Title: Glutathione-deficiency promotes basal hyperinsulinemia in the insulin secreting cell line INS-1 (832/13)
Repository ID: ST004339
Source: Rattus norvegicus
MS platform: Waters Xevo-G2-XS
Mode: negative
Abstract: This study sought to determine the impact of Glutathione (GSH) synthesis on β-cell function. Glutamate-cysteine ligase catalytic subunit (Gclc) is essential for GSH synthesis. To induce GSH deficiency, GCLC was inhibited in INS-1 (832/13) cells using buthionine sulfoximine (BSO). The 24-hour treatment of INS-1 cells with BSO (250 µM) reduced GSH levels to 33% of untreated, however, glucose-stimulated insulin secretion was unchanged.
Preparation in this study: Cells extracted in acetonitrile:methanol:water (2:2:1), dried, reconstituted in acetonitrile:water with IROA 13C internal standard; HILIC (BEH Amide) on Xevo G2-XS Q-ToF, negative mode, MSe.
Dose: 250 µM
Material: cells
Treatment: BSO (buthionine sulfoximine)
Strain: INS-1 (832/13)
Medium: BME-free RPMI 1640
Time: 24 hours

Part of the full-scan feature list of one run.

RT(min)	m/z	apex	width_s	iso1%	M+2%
4.48	248.993	1.5e4	4	-	-
4.48	221.976	9.0e3	8	-	-
4.49	281.106	7.0e3	5	-	-
4.49	181.994	2.5e4	6	-	-
4.49	255.232	6.3e3	14	21	-
4.50	139.983	2.3e4	5	-	-
4.50	190.036	9.4e3	9	12	-
4.51	302.037	5.7e4	4	12	9
4.52	214.071	1.6e4	15	-	-
4.52	202.027	7.0e3	17	-	-
4.52	455.185	6.8e3	4	28	9
4.52	146.045	6.4e3	4	-	-
4.53	329.134	6.0e3	4	19	-
4.53	209.092	5.3e3	4	-	-
4.55	262.091	6.6e3	4	-	-
4.55	262.094	6.6e3	5	-	-
4.57	323.041	5.4e3	3	-	-
4.57	281.106	1.3e4	5	-	-
4.57	248.973	9.2e3	5	-	-
4.57	293.032	5.3e3	2	-	-
4.58	307.084	3.9e4	3	-	-
4.58	383.064	2.4e4	1	-	-
4.58	277.073	2.3e4	2	-	-
4.58	306.088	9.8e3	3	-	-
4.59	215.033	8.2e4	4	5	25
4.59	349.094	1.1e4	2	-	-
4.59	367.456	9.8e3	1	-	-
4.59	375.140	5.5e3	2	-	-
4.59	328.045	1.9e4	2	-	-
4.59	399.064	1.6e4	1	-	-
4.60	473.120	1.1e4	2	23	-
4.60	487.141	6.3e3	3	28	-
4.60	326.124	5.9e4	3	16	-
4.60	236.092	3.6e4	3	23	-
4.60	514.175	1.8e4	2	25	16
4.60	460.142	9.4e3	3	22	-
4.60	531.179	8.0e3	3	-	-
4.60	558.178	7.3e3	3	-	-
4.60	629.218	5.2e3	3	33	17
4.61	396.005	1.6e4	1	18	-
4.61	496.165	1.1e4	1	-	-
4.61	147.044	6.6e3	3	-	-
4.61	334.110	6.1e3	1	-	-
4.61	286.061	1.2e4	2	-	-
4.61	278.104	9.5e3	2	-	-
4.61	596.944	5.6e3	2	-	-
4.62	211.130	8.4e3	2	-	-
4.62	125.008	7.9e4	3	-	-
4.62	124.263	5.5e4	3	-	-
4.62	287.979	4.2e4	3	-	-
4.62	489.094	3.9e4	2	17	13
4.62	612.920	2.8e4	2	12	40
4.62	124.745	2.1e4	2	-	-
4.62	775.891	1.5e4	2	15	49
4.62	309.111	1.5e4	2	11	-
4.62	449.947	1.1e4	3	-	-
4.62	106.980	1.0e4	3	-	-
4.62	938.863	7.3e3	2	22	66
4.63	307.084	5.0e4	2	-	-
4.63	399.064	4.9e4	2	16	24
4.63	287.288	1.6e4	2	-	-
4.63	306.087	1.1e4	2	-	-
4.63	290.973	5.6e3	2	-	-
4.63	289.977	5.6e3	3	-	-
4.63	323.045	6.8e4	1	-	-
4.63	293.035	4.8e4	1	-	-
4.63	365.056	2.9e4	1	-	-
4.63	311.015	2.8e4	2	-	-
4.63	277.073	2.1e4	1	-	-
4.63	443.121	1.4e4	1	-	-
4.63	328.108	1.4e4	2	-	-
4.63	349.094	1.3e4	1	-	-
4.63	645.907	5.9e3	2	-	-
4.63	247.064	5.4e3	2	-	-
4.63	341.112	5.3e3	3	-	-
4.64	547.927	1.3e4	2	-	-
4.64	468.916	8.0e3	2	-	-
4.64	533.911	6.8e3	2	-	-
4.64	549.922	5.3e3	2	-	-
4.64	221.985	4.5e4	3	-	-
4.64	417.938	1.8e4	2	10	29
4.64	482.931	1.7e4	2	10	30
4.64	207.968	1.3e4	2	-	-
4.64	113.023	1.3e4	3	-	-
4.64	515.916	1.0e4	2	-	-
4.64	403.921	9.0e3	2	-	-
4.64	580.910	8.9e3	2	14	46
4.64	161.044	8.7e3	8	-	-
4.64	566.893	5.2e3	2	-	-
4.64	319.960	5.2e3	2	-	-
4.65	156.989	7.0e4	3	4	7
4.65	303.079	2.4e4	2	11	-
4.65	352.946	1.7e4	2	-	-
4.65	539.989	1.3e4	2	20	31
4.65	254.967	1.1e4	2	-	-
4.65	142.974	8.9e3	2	-	-
4.65	572.973	7.7e3	2	-	-
4.65	285.123	6.8e3	2	-	-
4.65	338.929	6.6e3	2	-	-
4.65	450.922	6.4e3	2	-	-
4.65	226.048	6.0e3	2	-	-
4.65	525.973	5.6e3	2	21	-
4.65	281.041	4.5e4	2	-	-
4.65	532.054	1.7e4	2	16	26
4.65	589.112	1.6e4	2	23	26
4.65	474.996	1.5e4	2	15	25
4.65	581.176	1.4e4	2	-	-
4.65	524.118	1.3e4	2	-	-
4.65	276.123	1.1e4	2	-	-
4.65	410.002	1.1e4	1	-	-
4.65	597.051	1.0e4	1	32	35
4.65	518.035	8.7e3	2	-	-
4.65	510.101	8.7e3	2	-	-
4.65	460.978	7.2e3	2	-	-
4.65	604.982	6.0e3	2	-	-
4.65	637.968	5.9e3	2	22	38
4.66	255.133	5.5e4	2	11	-
4.66	200.033	4.3e4	2	-	-
4.66	280.043	3.3e4	2	-	-
4.66	597.046	9.8e3	3	34	37
4.66	426.141	8.6e3	2	-	-
4.66	467.060	7.2e3	2	-	-
4.66	391.127	6.7e3	2	27	-
4.66	372.199	8.0e3	2	-	-
4.66	315.141	6.8e3	3	26	-
4.67	323.044	5.5e4	2	14	5
4.67	296.136	5.1e4	3	12	2
4.67	293.033	3.9e4	2	14	7
4.67	116.318	2.3e4	3	-	-
4.67	305.033	1.3e4	2	-	-
4.67	490.134	1.2e4	2	17	17
4.67	498.069	8.1e3	2	19	-
4.67	373.057	7.5e3	3	18	18
4.67	471.034	7.2e3	3	17	-
4.67	596.052	6.6e3	2	-	-
4.67	443.122	6.4e3	2	-	-
4.67	376.131	6.2e3	4	-	-
4.67	588.117	6.0e3	2	-	-
4.67	258.082	5.2e3	6	-	-
4.67	365.054	3.7e4	2	-	-
4.67	121.088	1.3e4	4	-	-
4.67	385.065	1.1e4	2	-	-
4.67	198.074	1.0e4	8	-	-
4.67	433.077	8.4e3	3	-	-
4.67	316.000	7.7e3	3	-	-
4.68	264.027	3.8e4	3	12	9
4.68	319.127	1.2e4	3	17	-
4.68	600.026	5.3e3	2	26	-
4.68	562.066	1.4e4	2	24	24
4.68	656.080	8.9e3	2	33	30
4.69	180.312	7.2e4	3	-	-
4.69	399.297	6.0e4	2	10	-
4.69	119.048	3.9e4	3	-	-
4.69	399.460	2.0e4	2	-	-
4.69	189.096	1.7e4	3	-	-
4.69	327.062	1.6e4	3	-	-
4.69	180.955	1.4e4	2	-	-
4.69	254.000	1.2e4	2	-	-
4.69	408.126	1.1e4	2	-	-
4.69	455.126	5.2e3	2	-	-
4.70	421.079	3.4e4	3	16	8
4.70	93.033	1.1e4	3	8	-
4.70	188.092	8.1e3	7	-	-
4.70	440.126	7.0e4	3	18	12
4.70	262.068	1.1e4	4	-	-
4.71	384.068	5.5e4	5	16	14
4.71	203.082	1.2e4	5	-	-
4.71	202.049	6.1e3	6	-	-
4.71	303.110	3.7e4	6	-	-
4.71	207.100	9.8e3	3	-	-
4.71	363.178	5.3e3	3	-	-
4.72	424.151	2.0e4	4	22	-
4.72	481.156	1.1e4	3	23	19
4.72	281.106	7.9e3	5	-	-
4.73	120.047	3.3e4	5	-	-
4.73	229.134	5.3e3	3	-	-
4.73	255.235	5.2e3	5	22	-
4.73	465.179	7.2e3	3	-	-
4.74	196.061	2.1e4	4	13	-
4.74	276.076	7.7e3	7	-	-
4.75	268.092	6.6e4	6	12	-
4.75	269.098	7.5e3	2	-	-
4.75	313.120	1.4e4	4	19	-
4.76	277.073	3.5e4	7	-	-
4.76	349.094	2.6e4	6	-	-
4.76	225.055	1.8e4	3	-	-
4.76	341.066	7.0e3	3	-	-
4.76	289.075	6.4e3	5	-	-
4.76	522.138	5.4e3	6	31	19
4.77	545.154	1.1e4	3	29	-
4.77	276.079	7.7e3	7	-	-
4.77	348.099	6.8e3	6	-	-
4.77	304.112	6.1e3	6	-	-
4.77	506.164	5.2e3	3	-	-
4.77	367.456	5.0e4	5	-	-
4.77	529.179	1.4e4	2	26	-
4.77	368.307	1.3e4	3	-	-
4.77	325.090	8.6e3	3	-	-
4.77	675.237	8.2e3	3	43	-
4.77	259.413	7.6e3	2	-	-
